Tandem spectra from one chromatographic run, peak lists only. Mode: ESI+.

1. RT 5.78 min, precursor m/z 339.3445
57.072 / 32.3
322.305 / 64.5
322.315 / 100.0

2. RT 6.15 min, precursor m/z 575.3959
59.057 / 1.9
59.065 / 6.0
413.265 / 3.9
471.319 / 1.9
471.945 / 1.9
575.392 / 100.0
575.399 / 61.1

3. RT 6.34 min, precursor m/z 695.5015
59.064 / 5.7
633.918 / 11.5
695.492 / 88.5
695.504 / 100.0

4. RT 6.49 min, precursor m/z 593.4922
584.937 / 23.1
593.487 / 100.0
593.497 / 38.0

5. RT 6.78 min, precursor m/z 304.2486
111.118 / 30.3
111.121 / 34.8
113.055 / 34.8
113.059 / 68.5
113.065 / 34.8
199.166 / 100.0
199.177 / 34.8
287.153 / 34.8
287.215 / 38.2
287.223 / 68.5
304.246 / 68.5
304.251 / 73.0

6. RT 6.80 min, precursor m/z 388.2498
129.056 / 21.1
133.089 / 14.1
259.193 / 21.1
371.077 / 21.1
371.102 / 21.1
371.216 / 36.6
371.222 / 64.8
371.230 / 78.9
371.235 / 71.8
371.306 / 21.1
371.312 / 43.7
371.320 / 50.7
371.331 / 21.1
388.247 / 100.0

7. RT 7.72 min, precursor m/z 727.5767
184.071 / 4.4
184.085 / 4.4
590.231 / 4.4
621.751 / 4.4
623.760 / 4.4
623.859 / 4.4
639.801 / 4.4
652.905 / 4.4
665.792 / 4.4
668.182 / 4.4
675.712 / 4.4
683.953 / 4.4
727.567 / 54.2
727.578 / 100.0

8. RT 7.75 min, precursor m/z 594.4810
59.062 / 6.5
104.104 / 6.5
532.906 / 6.5
534.208 / 6.5
534.257 / 6.5
536.310 / 6.5
536.369 / 6.5
544.900 / 6.5
550.893 / 6.5
550.943 / 6.5
594.482 / 100.0

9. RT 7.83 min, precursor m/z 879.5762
602.519 / 59.0
602.536 / 32.7
862.523 / 19.9
862.532 / 52.6
862.544 / 39.1
862.561 / 52.6
879.574 / 100.0
879.582 / 87.2

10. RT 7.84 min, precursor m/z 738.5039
59.068 / 3.4
682.442 / 6.9
738.503 / 100.0

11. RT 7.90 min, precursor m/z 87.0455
59.046 / 15.6
59.052 / 48.4
69.032 / 15.6
69.038 / 15.6
70.026 / 15.6
87.044 / 100.0

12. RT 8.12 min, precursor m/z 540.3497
481.287 / 24.4
540.349 / 74.4
540.355 / 100.0

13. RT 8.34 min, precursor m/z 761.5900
570.541 / 19.2
571.558 / 19.2
572.527 / 27.4
572.551 / 94.0
572.565 / 57.9
572.575 / 34.6
744.537 / 19.2
744.560 / 50.0
744.587 / 42.1
761.581 / 87.6
761.593 / 100.0

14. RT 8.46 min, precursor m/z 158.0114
97.993 / 10.4
98.975 / 100.0
98.977 / 74.1
98.980 / 44.4
116.944 / 6.2
140.003 / 6.2
158.010 / 96.2

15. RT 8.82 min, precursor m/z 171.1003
55.055 / 8.9
89.072 / 36.6
171.098 / 100.0

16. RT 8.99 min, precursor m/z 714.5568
703.554 / 49.8
703.561 / 36.5
703.569 / 72.5
703.580 / 45.3
704.585 / 18.2
714.551 / 68.0
714.558 / 100.0

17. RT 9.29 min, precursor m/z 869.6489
782.544 / 22.4
782.560 / 71.5
782.572 / 62.7
782.584 / 44.7
811.566 / 22.4
811.587 / 31.2
811.607 / 22.4
869.645 / 100.0
869.653 / 68.4
869.662 / 72.8

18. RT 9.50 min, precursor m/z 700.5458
264.266 / 9.8
520.497 / 13.0
538.518 / 16.1
682.535 / 32.3
682.550 / 35.8
682.557 / 81.3
682.576 / 35.8
682.594 / 19.3
700.540 / 52.8
700.551 / 100.0

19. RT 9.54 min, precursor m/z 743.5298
184.074 / 6.4
602.516 / 12.9
707.623 / 12.9
741.230 / 12.9
743.524 / 39.4
743.540 / 100.0

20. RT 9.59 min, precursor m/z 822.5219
781.557 / 10.7
807.567 / 10.7
822.511 / 100.0

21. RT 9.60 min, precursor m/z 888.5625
184.070 / 5.1
806.560 / 10.1
828.524 / 10.1
888.551 / 73.7
888.560 / 73.7
888.568 / 100.0

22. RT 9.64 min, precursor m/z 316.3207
57.074 / 5.2
256.971 / 10.3
267.262 / 10.3
299.274 / 10.3
299.279 / 21.1
299.286 / 36.6
299.293 / 36.6
299.310 / 26.3
316.319 / 100.0

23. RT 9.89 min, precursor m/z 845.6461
786.618 / 11.7
787.562 / 25.9
787.570 / 20.3
787.577 / 29.0
787.585 / 66.6
787.597 / 63.8
787.605 / 40.9
845.644 / 91.4
845.652 / 100.0

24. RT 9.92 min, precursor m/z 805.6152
747.556 / 66.0
747.564 / 66.0
747.580 / 82.4
747.599 / 44.2
805.610 / 84.5
805.618 / 100.0

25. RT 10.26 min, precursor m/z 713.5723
274.302 / 3.0
570.534 / 6.0
572.530 / 6.0
572.544 / 12.3
572.554 / 18.3
663.446 / 9.3
713.568 / 68.8
713.576 / 100.0

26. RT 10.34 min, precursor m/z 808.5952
184.075 / 7.9
609.534 / 7.9
724.514 / 7.9
750.543 / 7.9
806.021 / 7.9
808.590 / 100.0
808.598 / 75.1

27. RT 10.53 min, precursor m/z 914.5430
86.096 / 5.1
377.993 / 5.1
801.216 / 5.1
806.500 / 5.1
832.184 / 5.1
842.655 / 5.1
854.525 / 5.1
855.062 / 5.1
856.567 / 5.1
914.535 / 84.3
914.548 / 68.5
914.557 / 100.0

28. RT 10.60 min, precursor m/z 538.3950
281.050 / 8.7
283.052 / 8.7
520.497 / 8.7
521.119 / 11.5
521.145 / 11.5
538.390 / 79.1
538.396 / 89.0
538.403 / 100.0

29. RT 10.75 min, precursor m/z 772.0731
760.583 / 49.6
761.577 / 49.6
772.067 / 85.9
772.082 / 100.0

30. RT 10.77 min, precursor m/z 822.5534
735.561 / 17.2
764.586 / 21.4
764.601 / 29.8
822.543 / 87.4
822.551 / 100.0

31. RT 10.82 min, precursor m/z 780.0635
777.632 / 4.7
780.061 / 100.0

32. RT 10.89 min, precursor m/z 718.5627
177.110 / 2.6
184.064 / 2.6
184.081 / 8.0
184.093 / 2.6
562.678 / 2.6
656.771 / 2.6
696.761 / 2.6
716.327 / 5.1
718.564 / 100.0

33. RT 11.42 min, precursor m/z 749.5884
184.080 / 4.8
185.074 / 4.8
187.219 / 4.8
239.087 / 4.8
413.271 / 4.8
691.538 / 4.8
705.872 / 4.8
714.411 / 4.8
719.375 / 4.8
725.177 / 4.8
727.389 / 4.8
732.963 / 4.8
749.585 / 80.6
749.596 / 100.0

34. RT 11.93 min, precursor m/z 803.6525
745.558 / 35.0
745.574 / 56.8
745.589 / 47.9
745.601 / 43.6
745.608 / 43.6
745.620 / 21.8
803.644 / 86.8
803.652 / 100.0

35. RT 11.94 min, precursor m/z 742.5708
86.102 / 4.8
534.610 / 4.8
551.540 / 4.8
613.871 / 4.8
618.792 / 4.8
638.880 / 4.8
645.372 / 4.8
655.034 / 4.8
681.473 / 4.8
682.834 / 4.8
683.488 / 4.8
690.754 / 4.8
742.565 / 86.0
742.576 / 100.0

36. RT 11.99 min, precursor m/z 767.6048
175.868 / 9.7
747.619 / 19.4
767.600 / 100.0
767.608 / 79.6

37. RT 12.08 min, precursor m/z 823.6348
184.072 / 6.4
792.692 / 4.2
823.630 / 64.8
823.639 / 100.0

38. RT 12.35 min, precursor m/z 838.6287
838.549 / 8.3
838.578 / 17.5
838.594 / 34.2
838.602 / 39.2
838.623 / 82.5
838.631 / 100.0
838.643 / 78.3
838.664 / 60.4
838.889 / 4.2
838.946 / 4.2
839.003 / 4.6

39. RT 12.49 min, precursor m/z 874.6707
874.530 / 26.0
874.580 / 20.9
874.634 / 31.6
874.642 / 79.1
874.651 / 57.7
874.663 / 100.0
874.672 / 68.4
874.688 / 31.6
874.718 / 20.9
874.764 / 10.2
874.843 / 5.1
874.960 / 5.1
874.989 / 10.2
875.165 / 10.2

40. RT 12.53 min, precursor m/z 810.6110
625.442 / 7.9
752.531 / 7.9
752.550 / 12.2
752.581 / 16.1
774.518 / 7.9
810.605 / 91.0
810.617 / 100.0

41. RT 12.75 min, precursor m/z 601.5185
59.060 / 5.4
592.939 / 10.9
601.516 / 100.0

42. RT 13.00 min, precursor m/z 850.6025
792.631 / 18.6
811.670 / 23.2
850.596 / 55.9
850.604 / 47.7
850.612 / 100.0

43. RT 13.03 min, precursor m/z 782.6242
252.167 / 2.2
459.023 / 2.2
699.265 / 2.2
720.640 / 2.2
721.854 / 2.2
722.393 / 2.2
723.529 / 2.2
730.436 / 2.2
737.041 / 2.2
782.623 / 100.0
782.635 / 83.8

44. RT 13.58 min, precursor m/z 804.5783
799.659 / 26.1
804.569 / 100.0
804.585 / 87.2

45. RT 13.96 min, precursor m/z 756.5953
59.061 / 4.2
756.589 / 100.0
756.601 / 64.7

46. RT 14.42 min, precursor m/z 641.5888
606.541 / 40.9
606.558 / 37.2
606.576 / 25.9
624.558 / 15.0
641.583 / 100.0
641.593 / 73.7

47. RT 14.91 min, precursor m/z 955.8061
955.584 / 8.1
955.676 / 33.2
955.689 / 20.6
955.710 / 37.3
955.732 / 33.2
955.759 / 47.0
955.767 / 59.9
955.785 / 73.3
955.798 / 99.6
955.811 / 100.0
955.820 / 64.4
955.837 / 33.6
955.855 / 21.9

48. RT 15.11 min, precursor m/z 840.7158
840.580 / 20.1
840.600 / 12.2
840.612 / 20.1
840.637 / 24.0
840.645 / 20.1
840.657 / 28.0
840.666 / 41.3
840.682 / 49.6
840.690 / 67.3
840.702 / 100.0
840.715 / 95.7
840.723 / 75.2
840.731 / 66.6
840.748 / 32.3

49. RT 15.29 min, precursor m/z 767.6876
496.431 / 4.6
521.450 / 3.0
522.448 / 4.6
767.686 / 100.0

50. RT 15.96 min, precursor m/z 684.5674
429.086 / 19.6
684.575 / 100.0

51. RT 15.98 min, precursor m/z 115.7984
72.082 / 5.6
74.098 / 100.0

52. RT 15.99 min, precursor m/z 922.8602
651.613 / 12.7
922.859 / 100.0
922.872 / 86.1

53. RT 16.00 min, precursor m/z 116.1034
72.085 / 5.6
74.098 / 100.0

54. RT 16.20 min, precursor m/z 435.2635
59.062 / 10.9
157.081 / 10.9
178.030 / 7.2
179.021 / 7.2
377.105 / 7.2
377.127 / 10.9
435.257 / 47.8
435.266 / 100.0

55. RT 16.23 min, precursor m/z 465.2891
301.141 / 26.8
405.230 / 37.1
448.109 / 26.8
448.130 / 32.0
465.292 / 100.0

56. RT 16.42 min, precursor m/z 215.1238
59.063 / 40.2
127.118 / 19.6
131.078 / 19.6
156.945 / 19.6
157.028 / 19.6
173.090 / 30.4
215.128 / 100.0

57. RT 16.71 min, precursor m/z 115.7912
72.081 / 4.4
74.098 / 100.0

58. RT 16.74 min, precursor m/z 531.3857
473.101 / 16.3
473.252 / 10.9
531.382 / 100.0
531.389 / 94.6

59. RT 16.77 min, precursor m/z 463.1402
179.028 / 30.8
342.011 / 23.3
446.109 / 61.6
446.121 / 100.0
446.133 / 61.6
463.138 / 76.6

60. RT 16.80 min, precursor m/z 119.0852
60.043 / 10.1
60.050 / 13.5
62.927 / 6.8
86.096 / 6.8
87.098 / 6.8
87.105 / 10.1
88.022 / 6.8
91.053 / 55.4
119.085 / 100.0
119.088 / 52.1

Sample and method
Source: Homo sapiens
Preparation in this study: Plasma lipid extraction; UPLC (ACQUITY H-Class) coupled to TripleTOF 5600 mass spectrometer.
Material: plasma
Title: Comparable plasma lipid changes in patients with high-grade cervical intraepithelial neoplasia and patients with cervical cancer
